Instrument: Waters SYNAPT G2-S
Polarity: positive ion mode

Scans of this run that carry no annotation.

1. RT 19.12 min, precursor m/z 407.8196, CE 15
m/z	I(rel)
112.0221	226
157.8990	236
162.9421	255
167.9813	236
179.0362	300
204.8928	200
231.8049	200
243.8073	400
245.8303	209
259.8401	209
264.8005	327
265.0892	309
267.7894	255
276.8210	443
276.8288	359
279.8192	309
281.7993	194
298.8069	290
298.8241	300
302.8156	236
317.2801	218
326.8014	345
327.8071	318
334.7843	245
342.8249	200
355.9099	1000
361.8402	309
385.2877	264

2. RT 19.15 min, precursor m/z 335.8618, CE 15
m/z	I(rel)
121.0524	275
122.9893	377
151.1106	377
151.9235	362
159.0075	232
171.8563	623
173.0426	232
177.0620	304
179.9480	420
187.8448	290
189.0327	304
189.8669	1000
198.9148	275
204.1637	261
204.8567	232
217.8670	217
224.9065	275
228.7901	319
232.8409	261
234.8495	478
247.1092	275
261.8152	290
273.8485	319
276.8422	232
290.3504	304
291.1330	507
296.1910	261
305.9189	333

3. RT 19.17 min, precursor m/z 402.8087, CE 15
m/z	I(rel)
164.9292	517
170.9257	652
172.8601	739
195.8788	370
207.0926	522
210.9928	565
215.9220	413
222.0732	434
224.8910	587
249.8071	391
249.9039	543
256.8733	565
260.7819	391
272.2929	935
282.8022	413
288.8217	478
297.8087	478
300.7667	848
300.8289	543
302.1352	587
306.8508	609
316.8470	630
316.8717	717
316.9665	391
321.7496	935
326.7741	609
326.8048	1000
328.8004	413

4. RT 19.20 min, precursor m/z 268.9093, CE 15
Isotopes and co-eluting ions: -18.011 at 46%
m/z	I(rel)
122.9663	439
132.9019	439
135.9196	512
140.9549	366
159.1305	927
171.8542	449
171.8600	559
174.0878	902
189.8690	951
192.8652	610
192.8843	537
206.8735	415
210.8824	1000
220.8778	439
224.9092	805
231.8481	732
231.8893	634

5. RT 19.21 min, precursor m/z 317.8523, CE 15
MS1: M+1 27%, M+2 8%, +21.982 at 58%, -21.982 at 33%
m/z	I(rel)
122.0962	383
172.8652	681
173.1792	298
177.0571	1000
191.8266	702
195.8452	319
210.8552	553
233.8324	632
233.8419	413
236.8836	596
237.8567	422
238.8339	362
238.8754	404
254.8712	319
256.8484	830
258.8481	468
266.8553	511
266.8634	596
272.8430	468
273.8232	383
281.3275	426
286.7924	319
290.8535	979

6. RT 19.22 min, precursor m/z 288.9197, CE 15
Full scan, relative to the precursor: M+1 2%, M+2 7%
m/z	I(rel)
104.0344	519
111.8695	539
118.1370	326
127.8785	304
128.8715	359
128.8964	478
132.9029	370
133.9041	1000
156.8318	370
159.0296	478
165.1130	304
194.8675	478
203.0799	478
206.9042	326
212.8758	826
213.8678	457
226.9117	717
228.8364	304
229.1408	326
232.8709	367
244.8214	326
251.9014	326
252.8961	391
253.0821	435
276.1299	652

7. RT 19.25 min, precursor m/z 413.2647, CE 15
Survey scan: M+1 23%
m/z	I(rel)
135.8303	264
148.9316	275
172.1612	220
206.8296	209
210.8394	461
246.7742	681
257.8291	242
260.7847	220
261.2091	428
261.8914	406
262.7798	209
265.8069	1000
267.8130	626
268.9770	319
283.8517	242
294.7473	330
305.7933	242
306.7657	283
309.7962	260
324.8335	264
330.8333	220
334.7978	319
353.8182	264
366.7622	308
367.9255	220
370.8189	319
392.8034	561
394.4181	275

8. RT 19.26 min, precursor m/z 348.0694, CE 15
m/z	I(rel)
110.9077	115
130.9084	83
136.0602	246
136.0646	232
156.8872	91
187.8871	128
204.8318	1000
205.8299	134
205.8370	191
211.8432	149
212.8826	116
222.8428	132
224.8367	95
240.8592	116
246.8882	194
248.8242	105
248.8294	228
249.8143	99
249.8335	616
258.2258	112
264.0586	178
266.8306	107
266.8378	95
297.1867	103
298.7624	219
299.1793	103
299.8979	136
311.8383	116

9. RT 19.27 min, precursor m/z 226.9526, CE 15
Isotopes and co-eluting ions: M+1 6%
m/z	I(rel)
143.0890	1000

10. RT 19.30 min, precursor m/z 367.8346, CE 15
m/z	I(rel)
132.0809	408
149.9875	755
151.0649	609
155.9891	653
188.8601	326
210.0783	465
216.8894	428
232.8477	326
233.1143	428
237.9966	367
238.8723	633
242.8591	816
246.8521	388
247.1150	326
247.8359	1000
249.8399	367
250.0870	694
263.8331	428
265.8069	326
284.2935	469
295.1443	469
296.0888	531
304.2967	367
306.8534	428
321.2127	510
327.8096	408
328.7852	673
349.0253	979

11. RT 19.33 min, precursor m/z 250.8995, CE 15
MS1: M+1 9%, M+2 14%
m/z	I(rel)
133.9154	500
146.9140	1000
148.9075	664
148.9262	571
165.0727	821
210.8934	536

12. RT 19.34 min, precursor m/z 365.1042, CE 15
m/z	I(rel)
123.0415	419
169.9317	488
172.1354	488
189.8692	512
193.8682	582
198.9497	558
205.8392	488
209.8741	419
214.8855	628
215.2343	465
231.2476	604
232.8309	512
236.7625	465
248.8365	442
258.7859	721
266.7929	744
276.8185	464
276.8336	442
279.7971	512
285.7944	442
287.8270	582
289.8432	930
300.8177	535
302.8345	558
317.8918	1000
321.1491	465
349.8378	604
350.8398	488

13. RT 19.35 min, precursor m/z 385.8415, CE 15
m/z	I(rel)
140.9212	362
185.8372	362
190.8763	638
202.8428	621
202.8526	396
206.8215	396
218.8235	414
252.9045	483
254.9737	362
255.8550	396
256.8475	414
261.8082	672
265.8015	638
267.8095	638
272.9703	362
277.8349	1000
278.8214	328
282.8033	410
285.8101	310
285.8544	362
293.6901	517
296.7572	362
302.8512	414
304.7963	310
323.8305	310
326.2400	310
326.8036	707
342.7896	362

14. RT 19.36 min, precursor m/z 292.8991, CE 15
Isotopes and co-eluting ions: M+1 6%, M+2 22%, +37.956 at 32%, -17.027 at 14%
m/z	I(rel)
134.9431	659
135.9422	463
141.8953	409
152.9122	366
154.0025	512
154.9125	366
155.0094	512
171.8788	342
174.9381	390
180.8940	366
184.8305	415
197.9765	634
198.8748	878
206.9035	390
209.8687	897
209.8747	566
211.8846	439
221.0484	488
221.0711	1000
227.8819	561
232.8615	488
236.8349	780
255.9027	610
268.8353	439
286.7820	366

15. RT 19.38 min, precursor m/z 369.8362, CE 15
m/z	I(rel)
128.8948	312
153.9656	508
167.1347	639
171.8612	279
184.9029	328
196.8496	294
206.8219	279
212.8576	1000
212.8712	279
233.8324	605
234.8423	406
235.9284	312
238.8790	394
248.8219	328
250.9713	328
266.8375	328
268.8440	312
278.3372	312
280.8286	312
284.8747	295
286.8677	361
289.0232	344
289.7924	394
291.8353	328
306.3062	688
306.8596	312
328.8764	410
341.8802	672

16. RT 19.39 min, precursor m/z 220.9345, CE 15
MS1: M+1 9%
m/z	I(rel)
132.9032	389
151.9229	917
153.8623	639
181.8395	1000

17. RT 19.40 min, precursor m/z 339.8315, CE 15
m/z	I(rel)
114.0390	853
146.9219	618
147.9583	471
152.1062	529
171.8616	529
179.9681	1000
194.8554	529
196.8920	559
197.8197	520
206.9000	676
208.8495	765
215.8751	647
216.8348	823
219.8413	676
228.8396	559
235.8349	824
238.8655	529
252.8275	588
254.8279	559
269.8378	1000
271.9352	676
280.8329	500
282.3346	529
285.8621	559
298.8429	941
301.8199	500
326.9767	824
328.8579	618

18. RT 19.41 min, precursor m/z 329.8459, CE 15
m/z	I(rel)
103.0580	273
119.8742	247
128.0604	493
150.9726	299
153.9094	312
201.9933	273
206.8258	286
211.8688	247
213.9815	493
217.8338	355
218.9537	312
226.8997	312
229.9895	351
232.0613	260
233.8291	364
240.8762	325
249.8311	1000
250.8237	312
250.8333	691
257.3169	338
258.8572	273
266.8860	416
267.8454	338
269.8407	260
270.3227	649
270.8570	351
287.8508	455
288.8553	312

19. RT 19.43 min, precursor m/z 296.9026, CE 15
m/z	I(rel)
109.9695	354
145.9380	166
156.9693	271
165.0697	156
171.8546	260
171.8610	607
187.8736	156
189.8686	1000
190.8575	198
190.8727	198
191.8892	271
193.2312	146
207.8845	156
209.8711	344
210.8782	260
212.8777	208
217.8586	198
225.8864	281
226.8985	177
228.8891	208
230.9106	238
233.8536	301
237.8701	323
255.8783	354
259.8884	323
263.7933	219
263.8507	188
292.2477	177

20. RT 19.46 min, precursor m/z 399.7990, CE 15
m/z	I(rel)
109.0690	273
122.0684	345
133.9826	327
155.0383	563
158.9253	782
173.8601	436
179.0331	400
179.1076	345
181.0901	545
189.9856	436
196.8853	382
213.9672	400
225.0452	400
228.8471	436
243.8179	309
244.8274	782
247.8486	527
250.8375	273
251.8104	364
266.2812	400
283.2647	1000
303.7490	345
311.8374	418
313.8293	273
336.8245	345
347.8253	418
357.7631	345
373.3532	364

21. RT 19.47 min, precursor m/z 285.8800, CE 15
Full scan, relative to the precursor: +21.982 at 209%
m/z	I(rel)
109.9407	353
142.8706	352
144.8661	294
150.9117	500
161.1331	309
172.8639	221
192.8695	824
193.8915	397
194.1136	397
201.8639	735
208.9719	427
209.8712	515
209.9138	323
210.8735	412
211.8653	338
211.8735	235
212.8427	412
227.8838	1000
228.8889	221
238.8622	337
246.8624	412
250.8984	838

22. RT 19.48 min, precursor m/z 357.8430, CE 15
m/z	I(rel)
134.9024	301
155.0830	355
189.8481	301
191.1094	226
206.8996	1000
227.8477	280
230.8368	581
231.1206	237
233.0810	269
243.0050	237
244.8222	247
249.8341	247
251.8366	226
252.8665	258
253.0682	473
255.8397	258
256.8404	331
257.8373	398
263.8615	215
271.8557	591
272.8501	817
277.8339	452
277.8959	269
280.8389	247
297.8486	667
323.8342	312
340.8328	215
352.2969	484

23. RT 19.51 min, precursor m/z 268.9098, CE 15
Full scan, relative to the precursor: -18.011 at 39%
m/z	I(rel)
116.9632	333
134.9395	312
142.9150	542
184.9327	688
189.9625	417
190.8623	708
192.8683	312
193.8701	479
195.8115	604
209.8731	1000
210.8705	573
210.8784	872
226.9281	500
232.8958	292
238.0774	688
250.9011	354

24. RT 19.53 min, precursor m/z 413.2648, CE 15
m/z	I(rel)
166.0516	356
174.9048	370
188.8503	598
189.1651	641
193.9443	342
230.9306	427
234.8414	385
256.8436	327
261.7675	527
264.8024	669
266.8056	342
267.8392	313
278.8275	342
287.9421	313
306.7989	370
307.7759	313
308.7737	399
326.8305	470
327.8070	1000
348.8411	598
353.7647	342
355.7901	370
357.8121	456
360.9948	370
373.1224	413
373.2854	413
398.7802	498
413.2663	541

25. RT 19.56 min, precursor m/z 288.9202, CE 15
m/z	I(rel)
112.9007	358
125.8699	434
135.9144	396
145.8648	377
157.0784	434
162.0561	434
164.9869	453
167.8638	415
167.9430	528
183.8879	490
194.9072	432
195.8694	396
195.8868	736
199.8878	431
200.8912	283
206.9032	1000
211.8844	358
212.8699	642
212.8922	396
217.8464	283
222.1218	849
228.8627	490
229.1041	415
229.8687	434
229.9009	509
233.1066	283
237.1617	396
286.7804	321

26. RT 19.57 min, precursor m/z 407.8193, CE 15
m/z	I(rel)
172.8621	400
173.0368	420
178.0098	580
189.8700	560
243.8452	420
246.8027	620
248.8407	500
257.7688	400
264.8009	1000
267.8731	440
274.8034	640
278.1674	760
280.7864	420
280.8512	740
282.8105	700
286.8611	560
295.8131	500
300.8143	560
301.8078	500
310.9704	480
318.8181	680
323.8242	680
326.8021	646
327.7952	480
333.7943	480
344.8262	480
345.8228	400
348.8124	400

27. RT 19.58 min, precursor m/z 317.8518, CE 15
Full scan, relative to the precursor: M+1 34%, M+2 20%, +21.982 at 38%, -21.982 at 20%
m/z	I(rel)
109.0192	704
114.9202	500
132.9014	710
132.9958	842
151.1267	816
165.0684	763
166.8745	500
186.9203	553
191.8590	421
196.8528	553
202.8822	474
208.8985	526
211.8465	816
212.8532	631
215.8285	737
222.8735	790
232.8375	471
235.8738	579
239.7730	447
246.8622	500
247.8730	631
250.8344	631
255.8153	499
256.8370	500
260.8372	1000
267.8176	526
278.8586	684
283.8845	579

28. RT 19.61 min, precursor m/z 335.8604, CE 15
m/z	I(rel)
122.9509	315
124.9887	344
132.9025	463
154.9604	276
173.1302	352
174.8833	259
177.8245	426
180.9596	426
191.0769	278
204.8299	278
206.8497	296
206.8986	278
218.9847	278
218.9964	331
228.8199	704
245.8881	389
248.8341	259
253.7973	556
255.8553	593
260.8934	1000
265.8909	259
266.8549	352
272.8457	426
273.8680	278
280.8485	481
293.9482	296
308.8122	333
331.1237	574

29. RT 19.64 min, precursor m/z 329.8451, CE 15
m/z	I(rel)
132.9030	1000
148.0645	682
173.8357	424
182.9293	455
190.0710	333
198.8448	303
204.8295	348
214.9202	333
217.9983	333
221.1818	318
221.8909	333
230.8311	439
232.8279	591
235.8516	348
244.8996	409
249.8318	680
251.8263	318
252.8389	301
253.8199	379
265.8499	439
267.8765	576
270.8513	515
271.3157	333
273.8449	379
278.8293	439
287.8483	606
288.8583	303
301.9523	636

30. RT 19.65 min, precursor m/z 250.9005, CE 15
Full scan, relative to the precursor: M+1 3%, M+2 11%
m/z	I(rel)
128.0504	553
133.9092	1000
136.0635	934
149.9054	830
207.8874	553
236.9314	657
